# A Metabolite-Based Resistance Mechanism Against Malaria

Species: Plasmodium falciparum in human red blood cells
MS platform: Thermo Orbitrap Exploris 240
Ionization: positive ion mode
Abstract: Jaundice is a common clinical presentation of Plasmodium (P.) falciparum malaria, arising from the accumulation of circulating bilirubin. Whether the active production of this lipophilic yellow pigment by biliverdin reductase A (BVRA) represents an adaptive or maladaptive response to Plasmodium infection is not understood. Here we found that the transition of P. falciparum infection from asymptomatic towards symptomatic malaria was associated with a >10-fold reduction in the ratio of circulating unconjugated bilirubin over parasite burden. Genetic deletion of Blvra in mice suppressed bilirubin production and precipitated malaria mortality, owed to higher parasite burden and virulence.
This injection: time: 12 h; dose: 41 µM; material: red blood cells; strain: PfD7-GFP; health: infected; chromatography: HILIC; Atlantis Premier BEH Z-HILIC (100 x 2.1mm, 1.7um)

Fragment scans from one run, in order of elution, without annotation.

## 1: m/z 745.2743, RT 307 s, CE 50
189.929 25
267.751 22
495.150 40
496.155 46
555.170 81
614.182 100

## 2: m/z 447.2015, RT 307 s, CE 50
99.932 73
188.037 66
224.872 66
226.112 100
314.344 64
315.200 65
355.770 70
357.186 71
360.101 59
421.013 69

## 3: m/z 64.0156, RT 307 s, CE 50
40.092 82
41.586 81
41.828 81
41.860 85
42.992 78
43.800 83
47.626 88
54.352 91
54.355 100
56.644 77
58.889 81
59.254 79
59.682 80
59.909 88
60.790 81
61.650 82
61.863 92
61.902 79

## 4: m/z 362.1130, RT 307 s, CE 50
63.020 93
179.888 100
264.273 98
326.398 96

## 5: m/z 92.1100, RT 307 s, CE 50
42.034 12
44.049 20
46.064 57
47.053 100
92.110 55

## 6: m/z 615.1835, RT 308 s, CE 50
165.942 8
327.911 8
481.127 11
482.138 11
495.142 13
496.152 60
497.156 68
498.149 9
556.170 78
557.162 19
615.181 100

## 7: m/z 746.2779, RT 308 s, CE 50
206.033 68
226.179 59
351.383 50
362.853 56
497.156 56
556.170 81
615.190 100

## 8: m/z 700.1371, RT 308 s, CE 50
179.326 100
253.597 79
468.361 80

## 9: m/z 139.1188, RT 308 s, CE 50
47.053 13
92.110 100
139.119 6

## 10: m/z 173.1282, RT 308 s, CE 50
46.741 98
66.122 89
73.483 89
101.134 100
117.788 84
165.583 91

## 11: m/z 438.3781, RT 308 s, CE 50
59.673 72
89.059 100
94.478 79
105.838 70
118.703 68
133.154 76

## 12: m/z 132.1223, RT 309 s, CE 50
44.049 8
86.096 100

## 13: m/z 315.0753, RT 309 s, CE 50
66.193 42
82.621 41
91.614 43
97.028 100
175.387 43
209.488 43
228.421 49
234.416 48
270.090 42

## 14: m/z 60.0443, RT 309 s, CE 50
42.034 2
43.018 34
60.044 100

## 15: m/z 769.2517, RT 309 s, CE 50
91.056 46
95.955 44
401.396 42
521.144 56
594.172 100
638.160 60

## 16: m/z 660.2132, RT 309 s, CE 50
118.869 26
297.104 29
497.146 38
498.148 95
557.161 100
616.175 89

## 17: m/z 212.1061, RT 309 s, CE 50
53.954 43
58.065 100
124.972 44
168.069 60

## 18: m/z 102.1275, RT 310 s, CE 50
44.933 11
53.056 10
77.031 11
102.127 100

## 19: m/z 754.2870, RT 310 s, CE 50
403.285 18
497.143 26
498.151 62
557.162 92
616.177 100

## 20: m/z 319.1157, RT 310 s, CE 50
237.562 100
261.210 94

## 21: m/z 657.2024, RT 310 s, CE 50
88.504 71
95.370 73
114.269 72
123.142 100
131.921 74
180.669 74
576.736 87

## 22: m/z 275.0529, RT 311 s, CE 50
51.180 100
77.511 83
84.093 91
186.007 99
241.419 94

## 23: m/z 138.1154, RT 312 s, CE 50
47.053 10
91.107 100
92.110 38

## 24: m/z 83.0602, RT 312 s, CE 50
42.034 100
83.060 21

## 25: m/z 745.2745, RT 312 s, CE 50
346.740 28
495.155 41
496.153 100
551.139 33
555.168 70
614.182 81

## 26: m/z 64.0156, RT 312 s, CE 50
40.065 90
41.685 94
42.259 80
43.157 80
45.279 81
46.442 80
46.543 87
47.917 86
47.945 84
48.293 87
51.219 97
55.129 81
57.505 100
59.645 85
60.415 84
60.773 81
61.525 77
62.464 82

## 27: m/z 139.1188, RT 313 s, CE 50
47.053 12
92.110 100
139.120 6

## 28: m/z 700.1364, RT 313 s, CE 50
119.198 74
172.461 72
200.156 86
273.071 100
314.595 86
401.124 78

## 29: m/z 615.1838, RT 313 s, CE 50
481.123 17
482.133 12
496.148 53
497.155 78
498.149 17
514.417 10
556.169 70
557.162 13
579.831 11
615.183 100

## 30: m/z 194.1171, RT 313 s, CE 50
78.960 26
80.161 30
135.044 100
194.117 66
